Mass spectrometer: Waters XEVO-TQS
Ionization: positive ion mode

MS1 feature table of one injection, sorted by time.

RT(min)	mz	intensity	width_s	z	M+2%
7.61	533.709	1.4e7	117	-	-
7.61	162.097	1.3e7	139	-	-
7.67	750.762	1.4e7	25	-	-
7.72	341.413	1.5e7	133	-	-
7.77	250.701	2.0e7	168	-	-
7.77	252.621	2.0e7	165	-	-
7.77	622.170	1.8e7	231	-	-
7.77	490.053	1.8e7	206	-	-
7.77	341.861	1.7e7	158	-	-
7.77	145.195	1.6e7	66	-	-
7.77	253.197	1.6e7	161	-	-
7.77	250.445	1.4e7	114	-	-
7.77	446.269	1.3e7	127	-	-
7.77	665.760	1.2e7	92	-	-
7.77	162.225	1.2e7	104	-	-
7.77	666.400	1.2e7	149	-	-
7.77	340.005	1.2e7	95	-	-
7.77	754.282	1.2e7	79	-	-
7.77	252.429	1.1e7	104	-	-
7.83	250.573	2.1e7	161	-	-
7.83	252.685	2.0e7	165	-	-
7.83	253.133	2.0e7	190	-	-
7.83	252.557	1.8e7	142	-	-
7.83	341.797	1.7e7	165	-	-
7.83	341.925	1.7e7	139	-	-
7.83	341.733	1.7e7	130	-	-
7.83	251.213	1.6e7	139	-	-
7.83	341.605	1.6e7	149	-	-
7.83	250.509	1.6e7	155	-	-
7.83	666.272	1.5e7	187	-	-
7.83	446.077	1.4e7	168	-	-
7.83	339.685	1.4e7	104	-	-
7.83	339.621	1.3e7	101	-	-
7.83	342.117	1.3e7	123	-	-
7.83	253.261	1.3e7	79	-	-
7.83	341.349	1.3e7	114	-	-
7.83	666.528	1.3e7	98	-	-
7.83	445.821	1.2e7	136	-	-
7.83	340.069	1.2e7	98	-	-
7.83	339.493	1.1e7	25	-	-
7.83	445.693	1.0e7	73	-	-
7.83	344.038	9.2e6	35	-	-
7.88	490.309	1.8e7	237	-	-
7.88	533.773	1.6e7	206	-	-
7.88	754.346	1.0e7	25	-	-
7.93	117.985	1.8e7	108	-	-
7.93	342.053	1.5e7	139	-	-
7.93	446.013	1.3e7	136	-	-
7.98	341.541	1.5e7	136	-	-
7.98	341.669	1.5e7	171	-	-
7.98	577.684	1.2e7	92	-	-
7.98	339.557	1.1e7	89	-	-
7.98	709.733	1.1e7	76	-	-
8.04	149.868	2.0e7	101	-	-
8.04	621.978	1.7e7	187	-	-
8.04	149.740	1.6e7	89	-	-
8.04	144.811	1.6e7	95	-	-
8.04	145.003	1.5e7	108	-	-
8.04	144.747	1.5e7	51	-	-
8.04	145.131	1.4e7	51	-	-
8.04	339.877	1.4e7	117	-	-
8.04	534.541	1.3e7	127	-	-
8.04	430.521	9.2e6	22	-	-
8.09	150.317	1.9e7	98	-	-
8.09	145.067	1.4e7	92	-	-
8.09	144.939	1.3e7	127	-	-
8.09	754.218	1.2e7	92	-	-
8.09	234.056	1.0e7	22	-	-
8.09	621.658	9.9e6	70	-	-
8.14	251.149	2.0e7	187	-	-
8.14	534.157	1.8e7	253	-	-
8.14	490.181	1.7e7	206	-	-
8.14	489.925	1.7e7	212	-	-
8.14	534.413	1.5e7	225	-	-
8.14	490.437	1.5e7	152	-	-
8.14	489.797	1.4e7	95	-	-
8.14	251.277	1.4e7	92	-	-
8.14	798.319	1.1e7	73	-	-
8.14	797.871	1.0e7	54	-	-
8.20	118.305	1.8e7	114	-	-
8.20	533.901	1.7e7	193	-	-
8.20	578.452	1.6e7	149	-	-
8.20	489.861	1.5e7	158	-	-
8.20	577.812	1.5e7	190	-	-
8.20	445.885	1.4e7	202	-	-
8.20	445.949	1.3e7	174	-	-
8.20	339.941	1.1e7	104	-	-
8.20	798.127	1.0e7	54	-	-
8.25	534.221	2.0e7	228	-	-
8.25	118.113	1.9e7	120	-	-
8.25	118.177	1.9e7	133	-	-
8.25	534.349	1.7e7	234	-	-
8.25	489.733	1.4e7	158	-	-
8.25	710.246	1.3e7	187	-	-
8.25	753.834	9.7e6	73	-	-
8.25	240.522	8.9e6	16	-	-
8.30	578.324	1.9e7	237	-	-
8.30	117.857	1.7e7	98	-	-
8.30	798.447	1.1e7	63	-	-
8.30	343.846	1.0e7	51	-	-
8.35	149.996	2.1e7	98	-	-
8.35	534.477	1.6e7	161	-	-
8.35	150.381	1.5e7	79	-	-
8.35	750.826	1.1e7	92	-	-
8.35	751.018	1.0e7	57	-	-
8.41	577.876	1.8e7	212	-	-
8.41	578.388	1.6e7	199	-	-
8.41	666.144	1.5e7	158	-	-
8.41	252.493	1.4e7	130	-	-
8.41	666.464	1.4e7	92	-	-
8.41	578.516	1.4e7	136	-	-
8.41	666.336	1.4e7	155	-	-
8.41	534.605	1.2e7	85	-	-
8.41	753.962	1.0e7	66	-	-
8.41	161.649	8.7e6	57	-	-
8.46	533.965	2.1e7	244	-	-
8.46	118.241	1.9e7	120	-	-
8.46	666.208	1.5e7	202	-	-
8.46	149.676	1.3e7	79	-	-
8.46	754.346	1.0e7	51	-	-
8.46	754.410	1.0e7	41	-	-
8.51	149.804	1.9e7	98	-	-
8.51	117.921	1.9e7	117	-	-
8.51	490.245	1.8e7	237	-	-
8.51	118.049	1.8e7	117	-	-
8.51	710.374	1.3e7	127	-	-
8.51	710.118	1.3e7	206	-	-
8.51	490.501	1.2e7	133	-	-
8.51	798.063	9.6e6	47	-	-
8.51	754.474	8.9e6	44	-	-
8.56	578.068	1.9e7	234	-	-
8.56	622.234	1.8e7	228	-	-
8.56	446.141	1.5e7	146	-	-
8.56	117.793	1.5e7	95	-	-
8.56	622.490	1.4e7	130	-	-
8.56	150.445	1.4e7	41	-	-
8.56	709.990	1.3e7	158	-	-
8.56	753.898	1.0e7	57	-	-
8.56	798.191	9.6e6	76	-	-
8.56	117.665	8.8e6	35	-	-
8.62	534.285	1.9e7	244	-	-
8.62	578.132	1.9e7	259	-	-
8.62	534.029	1.9e7	253	-	-
8.62	709.925	1.4e7	108	-	-
8.62	710.182	1.3e7	146	-	-
8.62	578.644	1.1e7	41	-	-
8.62	798.255	1.0e7	32	-	-
8.62	798.383	9.1e6	57	-	-
8.67	622.106	1.9e7	225	-	-
8.67	578.004	1.9e7	212	-	-
8.67	577.748	1.4e7	161	-	-
8.67	710.566	1.3e7	70	-	-
8.67	709.862	1.2e7	104	-	-
8.67	665.696	1.1e7	54	-	-
8.67	622.618	1.1e7	63	-	-
8.67	622.682	9.5e6	57	-	-
8.72	622.298	1.8e7	240	-	-
8.72	577.940	1.8e7	190	-	-
8.72	622.042	1.7e7	190	-	-
8.72	534.093	1.7e7	253	-	-
8.72	622.362	1.7e7	187	-	-
8.72	490.373	1.7e7	158	-	-
8.72	666.080	1.6e7	174	-	-
8.72	621.850	1.5e7	180	-	-
8.72	621.722	1.3e7	101	-	-
8.72	621.786	1.3e7	139	-	-
8.72	622.554	1.3e7	117	-	-
8.72	233.992	7.8e6	16	-	-
8.78	490.117	1.9e7	209	-	-
8.78	621.914	1.8e7	215	-	-
8.78	489.989	1.7e7	215	-	-
8.78	446.205	1.3e7	136	-	-
8.78	665.824	1.2e7	130	-	-
8.78	578.580	1.2e7	111	-	-
8.78	446.397	1.2e7	82	-	-
8.83	622.426	1.7e7	165	-	-
8.83	665.952	1.4e7	139	-	-
8.83	233.864	8.6e6	19	-	-
8.88	150.060	2.1e7	98	-	-
8.88	710.310	1.4e7	139	-	-
8.88	666.016	1.4e7	165	-	-
8.88	118.369	1.2e7	57	-	-
8.88	666.592	9.4e6	63	-	-
8.88	710.630	9.1e6	41	-	-
8.93	665.888	1.3e7	120	-	-
8.93	490.565	1.2e7	70	-	-
8.99	533.837	1.6e7	212	-	-
8.99	270.226	1.1e7	19	-	-
8.99	401.843	1.0e7	54	-	-
9.04	754.026	1.2e7	92	-	-
9.04	750.954	1.1e7	60	-	-
9.04	751.082	9.7e6	60	-	-
9.04	362.730	9.4e6	22	-	-
9.14	339.813	1.3e7	111	-	-
9.14	269.522	1.3e7	57	-	-
9.14	179.062	1.1e7	51	-	-
9.25	688.035	1.6e7	13	-	-
9.30	687.587	2.0e7	16	-	-
9.30	687.779	1.9e7	13	-	-
9.30	687.651	1.8e7	13	-	-
9.30	687.971	1.6e7	13	-	-
9.36	798.447	1.9e7	19	-	-
9.41	799.791	2.0e7	13	-	-
9.41	762.411	1.9e7	16	-	-
9.41	516.682	1.8e7	51	-	-
9.41	487.877	1.4e7	22	-	-
9.46	516.746	1.4e7	13	-	-
9.51	836.274	2.1e7	13	-	-
9.51	836.338	1.8e7	16	-	-
9.51	542.670	1.5e7	28	-	-
9.67	570.835	2.1e7	44	-	-
9.67	571.155	1.9e7	22	-	-
9.67	571.283	1.8e7	32	-	-
9.67	571.347	1.8e7	16	-	-
9.67	571.411	1.8e7	25	-	-
9.67	569.875	1.7e7	22	-	-
9.67	570.963	1.7e7	38	-	-
9.67	571.603	1.6e7	19	-	-
9.67	571.539	1.6e7	38	-	-
9.72	571.219	1.8e7	28	-	-
9.72	571.091	1.8e7	19	-	-
9.72	570.899	1.8e7	32	-	-
9.72	571.027	1.6e7	22	-	-
9.72	571.475	1.6e7	51	-	-
9.99	687.523	1.3e7	19	-	-
10.15	796.335	1.6e7	19	-	-
10.30	796.399	1.5e7	16	-	-
10.57	240.586	1.4e7	28	-	-
10.62	612.889	2.0e7	180	-	-
10.62	537.869	1.8e7	133	-	-
10.62	538.061	1.6e7	139	-	-
10.62	541.902	1.6e7	19	-	-
10.62	687.459	1.4e7	32	-	-
10.67	537.549	1.8e7	136	-	-
10.67	537.613	1.6e7	146	-	-
10.73	537.742	1.8e7	146	-	-
10.78	613.081	1.9e7	206	-	-
10.83	613.145	1.9e7	174	-	-
10.83	613.209	1.7e7	136	-	-
10.88	537.421	1.8e7	146	-	-
10.88	537.357	1.8e7	174	-	-
10.88	537.485	1.8e7	133	-	-
10.88	537.805	1.8e7	127	-	-
10.88	538.126	1.6e7	111	-	-
10.88	538.190	1.6e7	82	-	-
10.94	537.293	2.0e7	164	-	-
10.94	612.825	1.9e7	215	-	-
10.94	537.677	1.6e7	139	-	-
11.04	535.437	2.1e7	225	-	-
11.04	537.998	1.6e7	139	-	-
11.04	268.306	1.4e7	60	-	-
11.10	326.241	1.6e7	35	-	-
11.10	683.298	1.4e7	28	-	-
11.15	612.633	2.0e7	237	-	-
11.15	613.273	1.5e7	85	-	-
11.15	613.337	1.4e7	47	-	-
11.41	570.771	1.4e7	98	-	-
11.46	541.902	1.6e7	215	-	-
11.57	612.761	2.0e7	168	-	-
11.57	613.017	1.9e7	196	-	-
11.62	687.395	1.6e7	22	-	-
11.68	537.934	1.6e7	142	-	-
11.73	268.050	1.3e7	44	-	-
11.83	687.331	1.4e7	19	-	-
11.89	538.190	1.3e7	28	-	-
11.94	516.746	1.3e7	16	-	-
12.10	268.370	1.3e7	32	-	-
12.20	834.418	1.3e7	13	-	-
12.36	268.242	1.6e7	95	-	-
12.57	488.133	1.2e7	28	-	-
12.62	613.209	1.2e7	38	-	-
12.68	761.003	1.3e7	25	-	-
12.68	326.690	1.2e7	28	-	-
12.68	488.453	1.1e7	28	-	-
12.89	516.746	1.3e7	38	-	-
12.99	326.626	1.3e7	28	-	-
13.10	760.747	1.4e7	47	-	-
13.10	488.005	1.2e7	19	-	-
13.26	834.290	1.5e7	22	-	-
13.26	401.971	1.3e7	130	-	-
13.26	612.889	1.3e7	32	-	-
13.26	488.389	1.1e7	22	-	-
13.31	761.131	1.4e7	66	-	-
13.31	362.794	1.3e7	38	-	-
13.36	537.101	1.3e7	32	-	-
13.36	240.586	1.3e7	47	-	-
13.57	831.410	1.4e7	95	-	-
13.63	326.626	1.3e7	54	-	-
13.63	761.003	1.3e7	32	-	-
13.68	460.672	1.1e7	16	-	-
13.73	326.049	1.5e7	92	-	-
13.73	268.498	1.2e7	32	-	-
13.78	359.594	1.9e7	212	-	-
13.78	334.820	1.3e7	44	-	-
13.78	181.303	1.3e7	32	-	-
13.84	139.497	1.3e7	44	-	-
13.89	268.434	1.4e7	114	-	-
13.94	180.599	1.4e7	51	-	-
14.10	761.003	1.4e7	38	-	-
14.10	140.393	1.3e7	28	-	-
14.26	536.397	1.4e7	28	-	-
14.52	488.069	1.3e7	25	-	-
14.52	325.985	1.2e7	32	-	-
14.73	687.203	1.2e7	16	-	-
